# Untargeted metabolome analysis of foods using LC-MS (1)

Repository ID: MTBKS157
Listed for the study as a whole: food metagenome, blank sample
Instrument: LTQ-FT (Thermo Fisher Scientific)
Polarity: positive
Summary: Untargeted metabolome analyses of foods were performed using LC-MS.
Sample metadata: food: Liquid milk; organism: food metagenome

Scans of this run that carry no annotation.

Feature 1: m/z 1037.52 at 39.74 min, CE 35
710.685 2
810.132 5
841.048 1
983.501 6
1000.096 2
1002.177 2
1005.053 32
1007.899 3
1018.137 6
1018.780 3
1021.306 100
1022.156 6
1023.220 3
1024.433 2

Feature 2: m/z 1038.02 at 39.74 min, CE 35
746.176 2
810.011 2
810.677 3
983.612 5
1000.111 1
1002.495 5
1005.173 23
1008.195 4
1015.074 1
1018.398 11
1019.222 2
1020.632 2
1021.433 100
1022.763 4

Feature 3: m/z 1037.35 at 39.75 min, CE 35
710.519 2
809.967 3
810.638 2
983.347 6
988.580 2
1001.902 2
1004.958 23
1005.808 2
1007.878 2
1015.658 2
1018.339 7
1021.258 100
1022.670 2
1023.482 2

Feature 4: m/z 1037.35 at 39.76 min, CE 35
710.765 1
810.198 4
939.388 2
983.331 4
999.126 2
1002.021 3
1004.961 28
1007.833 2
1011.116 2
1018.182 8
1021.238 100
1022.787 3
1024.083 1

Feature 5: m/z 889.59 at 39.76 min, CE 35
655.828 1
810.353 2
847.029 1
848.606 1
859.207 4
861.642 38
862.889 1
865.001 2
866.293 1
870.655 2
873.124 8
874.084 1
875.661 100
878.046 2

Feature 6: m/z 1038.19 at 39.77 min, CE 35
710.643 2
810.041 2
810.651 3
983.313 2
984.013 2
1002.046 2
1002.665 1
1005.214 33
1007.734 2
1008.370 2
1016.055 3
1018.471 8
1021.477 100
1022.573 5

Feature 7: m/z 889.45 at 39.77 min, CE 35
655.932 1
810.186 2
843.280 1
859.174 4
861.683 35
862.861 1
864.763 1
873.157 10
875.603 100
876.618 5
877.840 2

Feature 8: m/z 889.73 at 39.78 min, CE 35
696.945 1
809.912 2
859.064 2
861.752 28
862.716 1
865.145 3
870.654 2
873.159 4
875.721 100
877.239 2

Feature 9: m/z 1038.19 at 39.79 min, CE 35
810.096 4
967.083 1
983.349 4
984.087 2
1002.539 2
1005.219 31
1006.340 1
1008.493 1
1014.630 1
1015.655 3
1018.524 5
1021.479 100
1022.822 5
1023.940 2

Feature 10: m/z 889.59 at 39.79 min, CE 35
534.174 1
656.027 1
810.160 2
859.044 3
861.681 32
862.950 1
864.456 2
871.065 1
873.245 6
875.659 100
876.590 4
877.742 3

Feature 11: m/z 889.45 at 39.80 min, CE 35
656.077 2
688.997 1
810.194 2
859.045 3
861.642 30
862.567 2
867.019 1
873.105 8
875.573 100
876.240 4
876.992 3
878.225 2

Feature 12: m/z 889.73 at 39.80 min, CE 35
688.796 1
810.324 2
856.802 1
859.087 3
861.735 22
862.494 2
864.387 1
865.319 1
873.141 8
875.728 100
877.698 2
878.761 1
879.740 1

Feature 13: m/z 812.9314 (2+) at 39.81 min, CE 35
625.274 10
642.370 46
683.690 4
690.467 10
739.912 30
741.577 5
747.917 6
755.078 14
770.411 4
790.333 6
795.730 19
884.483 7
983.569 100
1266.690 6

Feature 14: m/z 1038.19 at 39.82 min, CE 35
810.188 4
983.418 4
989.478 1
1002.310 4
1004.903 15
1005.508 11
1007.893 3
1015.903 2
1018.150 3
1018.870 3
1021.498 100
1022.773 5
1023.860 2
1024.621 2

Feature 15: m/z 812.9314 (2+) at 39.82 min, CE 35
625.245 12
642.365 50
690.357 16
731.244 6
739.924 29
747.885 6
755.012 14
790.433 5
795.803 18
833.017 10
884.626 7
983.554 100
1266.771 4
1379.725 7

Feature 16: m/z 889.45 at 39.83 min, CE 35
656.147 1
810.375 3
843.448 1
848.593 3
859.183 3
861.678 33
863.036 1
864.961 2
870.680 3
873.034 4
873.893 1
875.545 100
876.305 3
877.058 2

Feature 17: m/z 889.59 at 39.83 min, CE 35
810.296 2
843.251 2
858.927 2
861.685 33
862.730 2
865.229 1
870.503 1
873.119 7
875.598 100
876.585 4
877.643 2
878.441 1

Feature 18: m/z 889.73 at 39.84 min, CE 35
809.801 1
810.532 1
859.247 2
861.708 25
864.753 2
870.627 1
873.159 6
875.680 100
877.408 1
878.152 1

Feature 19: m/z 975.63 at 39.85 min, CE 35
873.268 40
885.054 23
907.429 29
908.134 38
918.215 22
921.891 100
932.575 10
942.158 15
950.905 16
954.288 41
954.911 51
956.539 19
961.055 13
962.776 13

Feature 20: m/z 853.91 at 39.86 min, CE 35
415.319 32
646.444 11
686.536 11
719.799 15
733.422 16
734.186 18
737.895 21
742.678 66
743.595 16
751.570 63
752.557 15
813.318 17
821.826 100
835.831 41

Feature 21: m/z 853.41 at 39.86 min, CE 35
415.295 33
688.572 8
710.538 18
719.705 28
733.703 29
737.540 26
742.411 47
743.043 12
751.592 75
812.646 12
814.516 15
820.527 10
821.699 100
835.692 28

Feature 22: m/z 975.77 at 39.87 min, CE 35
859.343 16
873.221 40
884.923 41
886.188 15
901.921 15
905.783 14
907.651 78
921.933 91
942.268 15
945.621 19
948.888 36
954.052 18
954.689 100
958.987 14

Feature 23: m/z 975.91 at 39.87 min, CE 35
859.377 13
873.242 62
884.844 34
907.738 71
918.740 19
921.910 100
922.762 11
948.592 19
949.638 12
954.562 97
955.363 22
958.737 15

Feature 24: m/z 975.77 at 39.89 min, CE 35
873.411 48
885.060 32
888.230 12
907.666 73
912.945 11
918.353 23
922.098 77
946.102 15
948.760 13
954.639 100
955.755 11
956.972 11
958.729 19

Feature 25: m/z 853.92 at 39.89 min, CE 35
415.328 33
680.574 10
719.552 18
720.388 10
729.538 8
733.597 19
737.716 18
742.663 61
751.606 65
813.093 15
814.279 13
821.689 100
822.644 14
835.780 34

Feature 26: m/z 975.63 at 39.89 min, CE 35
864.417 7
873.236 45
881.506 8
885.157 34
904.236 12
907.648 42
918.204 17
921.900 100
945.759 14
948.883 8
951.286 12
954.290 46
955.045 18
956.741 10

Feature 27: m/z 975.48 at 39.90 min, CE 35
859.020 18
873.189 58
885.087 51
905.410 26
907.521 68
918.201 21
921.828 100
945.961 16
950.421 15
951.332 14
954.421 71
955.175 36
956.752 31
958.305 19

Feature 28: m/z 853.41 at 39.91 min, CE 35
415.227 24
710.499 11
719.629 17
733.669 19
737.615 17
742.561 49
751.236 19
751.866 26
812.652 15
814.471 15
820.367 15
821.649 100
826.499 8
835.421 16

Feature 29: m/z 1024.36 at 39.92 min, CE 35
697.204 2
710.444 2
810.286 6
811.054 3
970.082 2
982.865 2
983.939 4
1002.223 2
1005.267 14
1008.068 100
1009.114 5
1009.826 4
1010.969 2

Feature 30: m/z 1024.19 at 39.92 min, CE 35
710.548 4
808.715 2
810.359 8
970.124 2
983.177 3
984.083 5
986.749 3
1002.045 2
1004.895 13
1006.793 2
1008.045 100
1010.904 3

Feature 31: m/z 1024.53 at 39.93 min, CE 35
710.786 2
809.939 4
810.610 5
940.684 2
969.841 2
970.795 2
973.610 2
983.271 5
986.614 3
987.253 2
1005.038 11
1005.844 2
1007.443 3
1008.214 100

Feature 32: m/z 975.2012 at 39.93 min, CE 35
872.997 22
873.702 20
881.544 14
884.860 45
902.024 12
907.516 57
918.611 13
921.862 100
942.233 19
946.040 14
948.673 14
954.490 81
955.333 16
962.500 12

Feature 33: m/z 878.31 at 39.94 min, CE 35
645.999 1
656.028 1
688.626 1
810.049 3
810.769 4
841.264 1
846.190 1
847.150 1
851.563 3
861.887 10
863.636 1
864.283 100
865.910 4
867.086 2

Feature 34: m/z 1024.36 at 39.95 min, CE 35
646.068 2
710.505 2
810.035 5
810.700 4
939.556 2
970.036 2
973.115 2
983.216 2
983.918 5
986.648 5
1005.247 9
1008.068 100
1008.929 9
1009.725 2

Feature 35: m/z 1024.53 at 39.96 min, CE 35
710.436 2
746.065 2
810.144 7
811.191 2
939.568 2
973.687 2
983.441 5
984.400 2
986.656 3
1001.072 2
1005.195 12
1008.148 100
1009.933 3
1011.524 2

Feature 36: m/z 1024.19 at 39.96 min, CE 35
746.072 2
810.125 7
939.564 2
966.687 3
970.294 2
974.620 2
983.375 4
989.220 2
1001.895 2
1005.177 8
1007.980 100
1008.755 5
1009.760 4
1010.931 2

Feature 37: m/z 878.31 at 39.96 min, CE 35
809.923 2
810.712 2
831.895 2
840.976 1
851.648 2
861.723 5
864.287 100
865.923 4
867.255 2

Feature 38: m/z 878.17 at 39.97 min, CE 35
656.179 1
774.221 1
810.198 4
816.218 1
846.108 1
851.380 2
859.285 2
861.821 8
864.202 100
865.778 4
866.873 2

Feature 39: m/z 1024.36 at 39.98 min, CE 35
696.704 2
710.637 4
746.366 2
810.204 6
846.869 2
973.576 2
983.432 7
984.411 2
1005.248 14
1007.558 6
1008.200 100
1009.891 3
1010.577 3
1011.272 2

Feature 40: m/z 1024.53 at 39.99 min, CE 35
710.732 2
746.258 2
810.294 6
811.374 2
969.881 2
983.269 5
984.443 2
986.769 3
1002.503 4
1005.241 11
1007.574 5
1008.178 100
1009.214 6
1010.365 3

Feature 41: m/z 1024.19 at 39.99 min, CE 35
710.611 2
746.401 2
810.206 4
939.514 2
967.267 2
970.228 1
973.157 2
983.934 7
1002.194 2
1005.093 10
1008.014 100
1009.832 3
1010.934 2
1013.069 2

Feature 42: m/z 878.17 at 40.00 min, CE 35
655.882 1
803.410 1
810.409 5
840.904 1
851.339 1
861.760 6
864.257 100
865.406 2
866.098 3
867.208 1

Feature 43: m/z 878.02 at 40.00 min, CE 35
806.846 1
809.951 2
810.580 2
861.742 11
862.843 2
864.193 100
865.131 3
865.900 3
866.846 2

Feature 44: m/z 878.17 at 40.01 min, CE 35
655.987 1
810.255 3
834.675 1
851.501 1
861.859 8
864.261 100
865.711 3
866.605 1
868.294 1

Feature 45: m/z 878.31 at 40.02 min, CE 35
656.294 1
810.260 3
846.836 2
851.676 2
859.420 1
861.812 6
862.732 1
864.298 100
865.890 2
866.691 2
867.694 1

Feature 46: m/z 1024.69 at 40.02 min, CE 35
710.528 2
810.072 5
810.884 2
970.970 2
974.682 2
979.251 2
983.949 3
986.590 2
989.692 2
1005.216 14
1005.937 2
1008.120 100
1009.320 7
1011.321 2

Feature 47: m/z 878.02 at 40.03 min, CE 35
746.287 1
810.184 4
813.442 1
841.440 1
851.197 1
861.726 7
864.206 100
866.016 2
867.184 1

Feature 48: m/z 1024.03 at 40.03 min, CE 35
710.539 2
810.252 7
885.780 1
969.529 2
970.254 3
973.006 2
983.480 6
1001.186 2
1005.113 11
1006.429 1
1007.973 100
1009.230 3
1010.206 2
1011.086 1

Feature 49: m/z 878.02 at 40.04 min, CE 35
810.348 2
841.090 1
851.732 2
861.805 5
864.165 100
865.200 2
865.891 2
866.852 1

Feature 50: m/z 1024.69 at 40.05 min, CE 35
710.730 3
746.193 2
810.121 5
810.811 3
940.699 2
970.340 2
983.482 6
984.350 3
1002.188 2
1004.782 4
1005.507 7
1007.540 4
1008.159 100
1009.448 2

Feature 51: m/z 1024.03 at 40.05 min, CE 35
710.749 2
746.088 3
754.635 2
809.983 5
810.655 2
841.057 2
907.906 1
973.161 2
983.317 5
989.324 2
1004.896 10
1007.977 100
1009.002 3
1009.947 2

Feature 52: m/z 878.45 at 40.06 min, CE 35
810.123 2
810.936 1
851.595 1
861.938 6
864.284 100
865.986 3
867.031 2

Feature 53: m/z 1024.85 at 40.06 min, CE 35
696.915 2
710.660 2
810.168 7
939.487 2
970.109 5
983.117 2
984.023 6
986.811 2
1002.323 2
1005.180 9
1005.873 3
1008.207 100
1010.268 2
1011.444 2

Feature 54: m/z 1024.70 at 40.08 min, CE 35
646.192 2
746.051 2
810.344 9
967.419 4
970.672 2
973.703 2
983.594 3
986.932 2
989.545 4
1005.265 15
1006.309 3
1008.099 100
1009.208 6
1010.986 3

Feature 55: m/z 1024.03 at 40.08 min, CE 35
710.683 2
810.026 6
810.875 4
939.769 2
944.540 2
969.489 2
973.202 1
983.202 6
983.808 3
986.596 3
1005.117 8
1007.983 100
1009.310 6
1010.595 2

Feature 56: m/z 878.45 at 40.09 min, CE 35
656.251 2
810.158 2
851.751 3
861.682 3
864.363 100
866.730 2
867.825 1

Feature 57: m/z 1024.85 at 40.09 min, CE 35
710.734 4
810.056 5
810.731 3
939.709 3
983.410 7
984.529 2
987.107 2
1005.123 5
1006.004 4
1007.571 7
1008.299 100
1009.620 5
1010.851 3

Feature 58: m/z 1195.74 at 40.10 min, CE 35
1037.422 5
1055.006 4
1071.301 58
1072.147 2
1081.986 6
1098.339 100
1099.406 3
1100.450 2
1103.274 1
1119.937 12
1130.432 8
1144.284 1
1146.824 86
1147.616 3

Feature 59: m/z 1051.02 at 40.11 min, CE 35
754.661 1
810.370 4
1002.092 9
1015.387 7
1018.319 37
1019.301 1
1021.593 5
1023.356 1
1031.284 4
1031.991 4
1034.701 100
1036.032 3
1036.949 1
1038.628 2

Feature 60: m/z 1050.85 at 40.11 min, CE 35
810.340 5
939.475 2
996.756 2
999.042 2
1002.085 6
1005.066 5
1008.766 3
1015.368 3
1018.243 45
1021.017 4
1024.568 2
1031.719 8
1034.636 100
1035.756 6
